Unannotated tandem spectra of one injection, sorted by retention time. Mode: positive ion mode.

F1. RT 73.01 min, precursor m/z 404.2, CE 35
Masse 118.9 Int. 5
Masse 136.8 Int. 5
Masse 154.8 Int. 15
Masse 260.1 Int. 4
Masse 336.5 Int. 4
Masse 338.3 Int. 6
Masse 341.3 Int. 6
Masse 355.3 Int. 7
Masse 356.1 Int. 20
Masse 369.7 Int. 14
Masse 382.1 Int. 5
Masse 386.4 Int. 7
Masse 387.5 Int. 79
Masse 388.3 Int. 100
Masse 396.6 Int. 8
Masse 400.1 Int. 4

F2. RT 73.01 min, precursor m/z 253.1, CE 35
Masse 129.0 Int. 10
Masse 129.8 Int. 17
Masse 137.8 Int. 5
Masse 150.9 Int. 100
Masse 151.9 Int. 84
Masse 153.0 Int. 8
Masse 169.9 Int. 10
Masse 180.1 Int. 5
Masse 208.2 Int. 5
Masse 211.0 Int. 10
Masse 218.2 Int. 4
Masse 226.1 Int. 30
Masse 236.1 Int. 25
Masse 238.3 Int. 6
Masse 239.1 Int. 25

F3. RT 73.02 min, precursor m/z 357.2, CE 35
Masse 245.2 Int. 5
Masse 263.2 Int. 4
Masse 315.7 Int. 9
Masse 339.2 Int. 100

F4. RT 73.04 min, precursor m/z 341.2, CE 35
Masse 307.3 Int. 5
Masse 325.2 Int. 100

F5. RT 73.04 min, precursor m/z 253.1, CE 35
Masse 128.8 Int. 11
Masse 129.9 Int. 13
Masse 150.9 Int. 100
Masse 152.0 Int. 82
Masse 153.1 Int. 5
Masse 170.0 Int. 5
Masse 198.0 Int. 7
Masse 208.0 Int. 4
Masse 211.0 Int. 8
Masse 225.4 Int. 5
Masse 226.1 Int. 23
Masse 235.9 Int. 11
Masse 237.0 Int. 5
Masse 239.1 Int. 34
Masse 253.2 Int. 9

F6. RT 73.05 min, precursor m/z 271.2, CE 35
Masse 76.7 Int. 4
Masse 135.0 Int. 5
Masse 143.0 Int. 5
Masse 147.0 Int. 8
Masse 154.9 Int. 5
Masse 156.9 Int. 7
Masse 197.1 Int. 7
Masse 211.1 Int. 6
Masse 225.1 Int. 5
Masse 229.2 Int. 6
Masse 253.2 Int. 100
Masse 271.2 Int. 6

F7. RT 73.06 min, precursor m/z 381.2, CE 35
Masse 308.4 Int. 53
Masse 323.3 Int. 6
Masse 363.2 Int. 100

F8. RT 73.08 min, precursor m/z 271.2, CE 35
Masse 76.8 Int. 7
Masse 94.8 Int. 7
Masse 109.0 Int. 4
Masse 123.0 Int. 15
Masse 131.1 Int. 5
Masse 143.0 Int. 6
Masse 147.0 Int. 16
Masse 157.1 Int. 11
Masse 165.0 Int. 7
Masse 171.0 Int. 12
Masse 173.1 Int. 7
Masse 187.3 Int. 5
Masse 189.1 Int. 10
Masse 193.2 Int. 14
Masse 211.1 Int. 11
Masse 225.1 Int. 6
Masse 229.0 Int. 11
Masse 230.0 Int. 8
Masse 235.2 Int. 4
Masse 243.2 Int. 6
Masse 253.2 Int. 100
Masse 270.9 Int. 4

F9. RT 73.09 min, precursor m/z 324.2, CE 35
Masse 268.1 Int. 100

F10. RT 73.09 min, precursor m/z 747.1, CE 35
Masse 226.1 Int. 30
Masse 311.3 Int. 19
Masse 317.4 Int. 16
Masse 330.2 Int. 15
Masse 394.8 Int. 23
Masse 401.2 Int. 14
Masse 441.7 Int. 10
Masse 494.3 Int. 13
Masse 495.3 Int. 18
Masse 529.0 Int. 23
Masse 531.1 Int. 12
Masse 547.3 Int. 11
Masse 547.9 Int. 13
Masse 558.6 Int. 19
Masse 565.2 Int. 39
Masse 573.2 Int. 15
Masse 588.3 Int. 10
Masse 596.3 Int. 100
Masse 613.2 Int. 16
Masse 616.3 Int. 21
Masse 617.4 Int. 8
Masse 633.7 Int. 24
Masse 661.4 Int. 8
Masse 673.1 Int. 22
Masse 683.3 Int. 65
Masse 686.1 Int. 18
Masse 689.4 Int. 19
Masse 693.4 Int. 71
Masse 699.4 Int. 23
Masse 704.0 Int. 24
Masse 728.8 Int. 51
Masse 746.7 Int. 47

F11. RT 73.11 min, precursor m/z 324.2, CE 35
Masse 268.1 Int. 100

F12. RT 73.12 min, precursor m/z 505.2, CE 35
Masse 162.1 Int. 11
Masse 164.8 Int. 11
Masse 221.9 Int. 11
Masse 232.6 Int. 12
Masse 238.4 Int. 12
Masse 253.1 Int. 15
Masse 255.0 Int. 18
Masse 262.1 Int. 11
Masse 282.4 Int. 24
Masse 292.4 Int. 17
Masse 309.3 Int. 32
Masse 310.4 Int. 23
Masse 313.0 Int. 11
Masse 318.3 Int. 15
Masse 349.2 Int. 21
Masse 375.6 Int. 11
Masse 381.3 Int. 30
Masse 383.3 Int. 23
Masse 405.3 Int. 13
Masse 407.2 Int. 24
Masse 408.9 Int. 14
Masse 416.5 Int. 33
Masse 419.2 Int. 10
Masse 431.1 Int. 32
Masse 432.3 Int. 10
Masse 442.3 Int. 25
Masse 447.2 Int. 29
Masse 451.1 Int. 11
Masse 459.0 Int. 12
Masse 466.1 Int. 17
Masse 469.1 Int. 67
Masse 477.3 Int. 36
Masse 485.7 Int. 26
Masse 486.7 Int. 30
Masse 487.4 Int. 100
Masse 488.2 Int. 11

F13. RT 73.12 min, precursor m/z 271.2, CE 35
Masse 76.8 Int. 6
Masse 90.9 Int. 4
Masse 95.0 Int. 5
Masse 96.9 Int. 5
Masse 115.0 Int. 6
Masse 129.0 Int. 4
Masse 142.9 Int. 6
Masse 147.0 Int. 6
Masse 155.1 Int. 19
Masse 156.9 Int. 15
Masse 160.9 Int. 5
Masse 163.1 Int. 6
Masse 169.0 Int. 6
Masse 171.0 Int. 10
Masse 173.1 Int. 4
Masse 183.3 Int. 5
Masse 188.8 Int. 4
Masse 197.2 Int. 7
Masse 211.1 Int. 12
Masse 215.1 Int. 8
Masse 225.1 Int. 4
Masse 229.1 Int. 12
Masse 240.2 Int. 6
Masse 241.2 Int. 5
Masse 253.2 Int. 100
Masse 257.1 Int. 4
Masse 270.9 Int. 5

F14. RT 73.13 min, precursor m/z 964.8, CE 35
Masse 593.3 Int. 15
Masse 648.6 Int. 35
Masse 656.3 Int. 14
Masse 683.7 Int. 24
Masse 721.5 Int. 33
Masse 818.3 Int. 23
Masse 862.7 Int. 34
Masse 928.8 Int. 35
Masse 929.8 Int. 34
Masse 946.4 Int. 100
Masse 956.2 Int. 25
Masse 965.0 Int. 32

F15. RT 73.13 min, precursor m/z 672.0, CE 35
Masse 218.9 Int. 22
Masse 231.2 Int. 26
Masse 253.0 Int. 16
Masse 283.4 Int. 24
Masse 309.0 Int. 33
Masse 323.4 Int. 13
Masse 338.1 Int. 21
Masse 382.0 Int. 24
Masse 384.3 Int. 12
Masse 397.5 Int. 11
Masse 406.0 Int. 27
Masse 410.2 Int. 17
Masse 415.3 Int. 13
Masse 419.4 Int. 38
Masse 420.1 Int. 11
Masse 427.2 Int. 11
Masse 455.1 Int. 26
Masse 467.5 Int. 16
Masse 469.4 Int. 17
Masse 498.3 Int. 11
Masse 513.2 Int. 58
Masse 518.2 Int. 15
Masse 535.9 Int. 41
Masse 570.0 Int. 21
Masse 608.4 Int. 15
Masse 610.2 Int. 15
Masse 614.3 Int. 19
Masse 623.8 Int. 72
Masse 625.8 Int. 61
Masse 630.0 Int. 19
Masse 635.6 Int. 20
Masse 636.6 Int. 30
Masse 643.3 Int. 12
Masse 653.5 Int. 100
Masse 655.4 Int. 46
Masse 671.6 Int. 15

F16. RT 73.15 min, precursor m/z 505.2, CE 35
Masse 197.2 Int. 17
Masse 219.9 Int. 10
Masse 221.0 Int. 15
Masse 222.2 Int. 8
Masse 227.2 Int. 7
Masse 253.1 Int. 70
Masse 254.4 Int. 10
Masse 255.0 Int. 10
Masse 266.0 Int. 8
Masse 271.4 Int. 10
Masse 275.2 Int. 29
Masse 281.0 Int. 12
Masse 282.2 Int. 27
Masse 303.1 Int. 20
Masse 313.0 Int. 21
Masse 331.9 Int. 8
Masse 336.2 Int. 9
Masse 341.0 Int. 29
Masse 348.9 Int. 15
Masse 362.1 Int. 14
Masse 362.8 Int. 8
Masse 373.0 Int. 7
Masse 401.8 Int. 11
Masse 409.0 Int. 8
Masse 413.3 Int. 13
Masse 418.0 Int. 8
Masse 423.8 Int. 9
Masse 431.6 Int. 30
Masse 436.8 Int. 9
Masse 441.8 Int. 8
Masse 458.9 Int. 32
Masse 467.4 Int. 19
Masse 473.6 Int. 29
Masse 476.5 Int. 43
Masse 485.6 Int. 16
Masse 487.2 Int. 100

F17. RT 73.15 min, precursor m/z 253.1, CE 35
Masse 104.9 Int. 4
Masse 114.8 Int. 5
Masse 121.0 Int. 5
Masse 129.0 Int. 12
Masse 130.0 Int. 27
Masse 131.0 Int. 5
Masse 135.1 Int. 8
Masse 151.0 Int. 56
Masse 152.0 Int. 61
Masse 153.0 Int. 100
Masse 156.1 Int. 6
Masse 168.9 Int. 10
Masse 180.9 Int. 6
Masse 187.0 Int. 7
Masse 195.2 Int. 7
Masse 199.2 Int. 9
Masse 213.1 Int. 7
Masse 226.2 Int. 5
Masse 227.1 Int. 14
Masse 237.1 Int. 40
Masse 239.2 Int. 5
Masse 240.0 Int. 33

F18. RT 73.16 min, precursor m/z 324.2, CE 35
Masse 268.1 Int. 100

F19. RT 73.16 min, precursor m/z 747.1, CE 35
Masse 219.2 Int. 8
Masse 233.1 Int. 27
Masse 253.2 Int. 14
Masse 257.5 Int. 16
Masse 335.2 Int. 23
Masse 352.2 Int. 55
Masse 416.8 Int. 18
Masse 452.7 Int. 20
Masse 459.4 Int. 12
Masse 477.3 Int. 20
Masse 483.1 Int. 21
Masse 493.5 Int. 45
Masse 494.4 Int. 11
Masse 495.2 Int. 12
Masse 497.3 Int. 12
Masse 519.7 Int. 18
Masse 530.4 Int. 11
Masse 546.3 Int. 18
Masse 549.3 Int. 13
Masse 627.3 Int. 36
Masse 643.4 Int. 22
Masse 650.4 Int. 16
Masse 659.2 Int. 24
Masse 672.3 Int. 37
Masse 699.2 Int. 45
Masse 701.7 Int. 8
Masse 728.0 Int. 27
Masse 729.2 Int. 100
Masse 729.8 Int. 18
Masse 747.0 Int. 34

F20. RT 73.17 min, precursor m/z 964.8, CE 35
Masse 559.8 Int. 55
Masse 584.6 Int. 80
Masse 625.7 Int. 40
Masse 641.4 Int. 24
Masse 683.6 Int. 22
Masse 711.5 Int. 12
Masse 760.4 Int. 26
Masse 773.6 Int. 14
Masse 825.3 Int. 100
Masse 881.5 Int. 46
Masse 919.0 Int. 11
Masse 964.8 Int. 74

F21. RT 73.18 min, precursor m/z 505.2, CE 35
Masse 175.0 Int. 13
Masse 205.0 Int. 15
Masse 241.2 Int. 27
Masse 252.5 Int. 12
Masse 253.5 Int. 32
Masse 254.5 Int. 51
Masse 280.9 Int. 42
Masse 282.3 Int. 21
Masse 283.3 Int. 21
Masse 303.1 Int. 15
Masse 309.2 Int. 63
Masse 310.3 Int. 42
Masse 312.9 Int. 76
Masse 327.1 Int. 37
Masse 329.1 Int. 29
Masse 335.5 Int. 13
Masse 351.2 Int. 13
Masse 365.3 Int. 20
Masse 376.5 Int. 74
Masse 377.5 Int. 23
Masse 379.0 Int. 16
Masse 387.0 Int. 19
Masse 388.1 Int. 13
Masse 419.3 Int. 22
Masse 429.6 Int. 33
Masse 432.2 Int. 13
Masse 433.3 Int. 16
Masse 435.4 Int. 13
Masse 447.4 Int. 20
Masse 456.3 Int. 16
Masse 461.3 Int. 19
Masse 469.2 Int. 12
Masse 471.4 Int. 26
Masse 476.9 Int. 23
Masse 481.4 Int. 24
Masse 487.3 Int. 100

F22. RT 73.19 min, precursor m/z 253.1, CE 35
Masse 129.0 Int. 7
Masse 130.0 Int. 20
Masse 150.9 Int. 42
Masse 152.0 Int. 84
Masse 153.0 Int. 100
Masse 155.7 Int. 6
Masse 166.9 Int. 8
Masse 187.1 Int. 11
Masse 199.2 Int. 4
Masse 212.0 Int. 6
Masse 227.1 Int. 11
Masse 237.1 Int. 25
Masse 240.1 Int. 48
Masse 241.0 Int. 4

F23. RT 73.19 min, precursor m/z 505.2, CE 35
Masse 217.4 Int. 9
Masse 227.1 Int. 10
Masse 232.4 Int. 22
Masse 253.2 Int. 23
Masse 254.5 Int. 34
Masse 257.1 Int. 9
Masse 275.2 Int. 7
Masse 294.3 Int. 11
Masse 301.3 Int. 7
Masse 303.2 Int. 23
Masse 310.0 Int. 7
Masse 311.5 Int. 6
Masse 313.2 Int. 54
Masse 323.3 Int. 8
Masse 328.3 Int. 13
Masse 346.1 Int. 10
Masse 380.3 Int. 10
Masse 384.5 Int. 6
Masse 396.3 Int. 14
Masse 405.2 Int. 13
Masse 406.3 Int. 9
Masse 435.8 Int. 25
Masse 443.2 Int. 19
Masse 447.3 Int. 30
Masse 449.5 Int. 14
Masse 452.8 Int. 19
Masse 460.5 Int. 21
Masse 464.9 Int. 18
Masse 469.7 Int. 19
Masse 474.1 Int. 13
Masse 477.5 Int. 26
Masse 478.1 Int. 5
Masse 479.9 Int. 8
Masse 486.0 Int. 7
Masse 487.9 Int. 100
Masse 505.5 Int. 13

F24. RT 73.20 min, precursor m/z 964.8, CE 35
Masse 618.4 Int. 100
Masse 639.0 Int. 28
Masse 697.6 Int. 18
Masse 840.7 Int. 19
Masse 865.5 Int. 38
Masse 869.1 Int. 25
Masse 876.2 Int. 13
Masse 923.8 Int. 20
Masse 960.9 Int. 10

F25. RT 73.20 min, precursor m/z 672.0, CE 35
Masse 253.0 Int. 13
Masse 293.3 Int. 31
Masse 297.4 Int. 16
Masse 309.2 Int. 15
Masse 313.6 Int. 15
Masse 320.4 Int. 16
Masse 323.0 Int. 15
Masse 351.1 Int. 18
Masse 373.4 Int. 23
Masse 379.3 Int. 20
Masse 399.2 Int. 17
Masse 402.2 Int. 15
Masse 415.1 Int. 31
Masse 419.1 Int. 22
Masse 443.3 Int. 27
Masse 455.1 Int. 36
Masse 479.1 Int. 36
Masse 495.4 Int. 15
Masse 504.1 Int. 15
Masse 515.0 Int. 26
Masse 523.5 Int. 30
Masse 541.0 Int. 14
Masse 567.0 Int. 37
Masse 571.1 Int. 17
Masse 573.1 Int. 21
Masse 599.3 Int. 18
Masse 609.5 Int. 17
Masse 612.5 Int. 21
Masse 625.7 Int. 29
Masse 633.4 Int. 24
Masse 635.5 Int. 34
Masse 636.5 Int. 13
Masse 652.3 Int. 14
Masse 653.6 Int. 53
Masse 654.5 Int. 100
Masse 657.6 Int. 22

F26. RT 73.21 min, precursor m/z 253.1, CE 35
Masse 129.0 Int. 8
Masse 130.0 Int. 28
Masse 150.9 Int. 34
Masse 151.9 Int. 67
Masse 152.9 Int. 100
Masse 154.0 Int. 8
Masse 167.1 Int. 6
Masse 183.1 Int. 4
Masse 197.1 Int. 5
Masse 199.1 Int. 11
Masse 227.1 Int. 17
Masse 237.1 Int. 15
Masse 239.1 Int. 7
Masse 240.1 Int. 31

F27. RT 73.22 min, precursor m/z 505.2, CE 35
Masse 169.3 Int. 25
Masse 185.1 Int. 12
Masse 193.3 Int. 18
Masse 212.9 Int. 25
Masse 253.0 Int. 72
Masse 254.2 Int. 61
Masse 255.0 Int. 38
Masse 278.1 Int. 23
Masse 280.3 Int. 18
Masse 282.0 Int. 13
Masse 283.2 Int. 44
Masse 294.8 Int. 13
Masse 311.1 Int. 16
Masse 313.0 Int. 14
Masse 314.2 Int. 13
Masse 316.4 Int. 12
Masse 346.2 Int. 15
Masse 348.3 Int. 24
Masse 358.1 Int. 13
Masse 384.2 Int. 34
Masse 393.2 Int. 25
Masse 405.5 Int. 39
Masse 413.1 Int. 19
Masse 429.5 Int. 20
Masse 446.4 Int. 10
Masse 447.7 Int. 74
Masse 448.6 Int. 16
Masse 460.3 Int. 18
Masse 461.4 Int. 16
Masse 464.9 Int. 9
Masse 466.7 Int. 9
Masse 475.2 Int. 17
Masse 488.3 Int. 100
Masse 489.0 Int. 23
Masse 492.7 Int. 43
Masse 497.1 Int. 55

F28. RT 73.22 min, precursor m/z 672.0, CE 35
Masse 263.2 Int. 13
Masse 334.4 Int. 13
Masse 338.1 Int. 22
Masse 347.4 Int. 13
Masse 361.4 Int. 24
Masse 377.1 Int. 11
Masse 393.4 Int. 19
Masse 396.2 Int. 23
Masse 397.0 Int. 27
Masse 419.2 Int. 33
Masse 420.2 Int. 15
Masse 426.4 Int. 11
Masse 431.3 Int. 16
Masse 437.7 Int. 25
Masse 452.9 Int. 10
Masse 454.4 Int. 17
Masse 455.1 Int. 74
Masse 473.0 Int. 17
Masse 489.1 Int. 17
Masse 507.1 Int. 13
Masse 512.0 Int. 17
Masse 513.3 Int. 16
Masse 539.5 Int. 16
Masse 551.4 Int. 47
Masse 591.1 Int. 11
Masse 597.4 Int. 30
Masse 612.5 Int. 24
Masse 614.2 Int. 12
Masse 625.5 Int. 14
Masse 629.9 Int. 17
Masse 630.8 Int. 40
Masse 635.4 Int. 21
Masse 637.2 Int. 13
Masse 640.4 Int. 23
Masse 653.5 Int. 100
Masse 654.2 Int. 84

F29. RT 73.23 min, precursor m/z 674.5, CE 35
Masse 254.0 Int. 27
Masse 255.2 Int. 19
Masse 260.8 Int. 30
Masse 323.8 Int. 34
Masse 336.7 Int. 67
Masse 344.6 Int. 26
Masse 360.1 Int. 34
Masse 362.0 Int. 17
Masse 405.6 Int. 18
Masse 422.4 Int. 39
Masse 427.4 Int. 25
Masse 459.2 Int. 46
Masse 479.7 Int. 92
Masse 487.4 Int. 13
Masse 499.3 Int. 28
Masse 514.6 Int. 26
Masse 547.7 Int. 63
Masse 549.4 Int. 45
Masse 562.3 Int. 20
Masse 576.1 Int. 41
Masse 577.5 Int. 58
Masse 587.2 Int. 75
Masse 597.5 Int. 22
Masse 600.4 Int. 78
Masse 610.0 Int. 21
Masse 614.5 Int. 33
Masse 620.3 Int. 22
Masse 624.1 Int. 43
Masse 626.5 Int. 31
Masse 628.1 Int. 27
Masse 638.0 Int. 24
Masse 639.3 Int. 40
Masse 646.9 Int. 86
Masse 656.0 Int. 96
Masse 656.8 Int. 100
Masse 657.6 Int. 45

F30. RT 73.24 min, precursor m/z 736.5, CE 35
Masse 240.2 Int. 27
Masse 251.2 Int. 12
Masse 295.0 Int. 33
Masse 424.2 Int. 20
Masse 430.2 Int. 18
Masse 458.4 Int. 20
Masse 484.0 Int. 39
Masse 489.2 Int. 20
Masse 502.6 Int. 20
Masse 507.7 Int. 41
Masse 531.2 Int. 24
Masse 560.3 Int. 14
Masse 628.4 Int. 34
Masse 648.3 Int. 69
Masse 650.6 Int. 80
Masse 655.1 Int. 17
Masse 661.3 Int. 11
Masse 664.3 Int. 56
Masse 674.0 Int. 100
Masse 679.7 Int. 84
Masse 682.1 Int. 20
Masse 690.3 Int. 90
Masse 700.8 Int. 82
Masse 701.5 Int. 55
Masse 717.9 Int. 80
Masse 719.4 Int. 29
Masse 733.8 Int. 26

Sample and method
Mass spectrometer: LTQ-FT (Thermo Fisher Scientific)
This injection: blank or medium control
Study: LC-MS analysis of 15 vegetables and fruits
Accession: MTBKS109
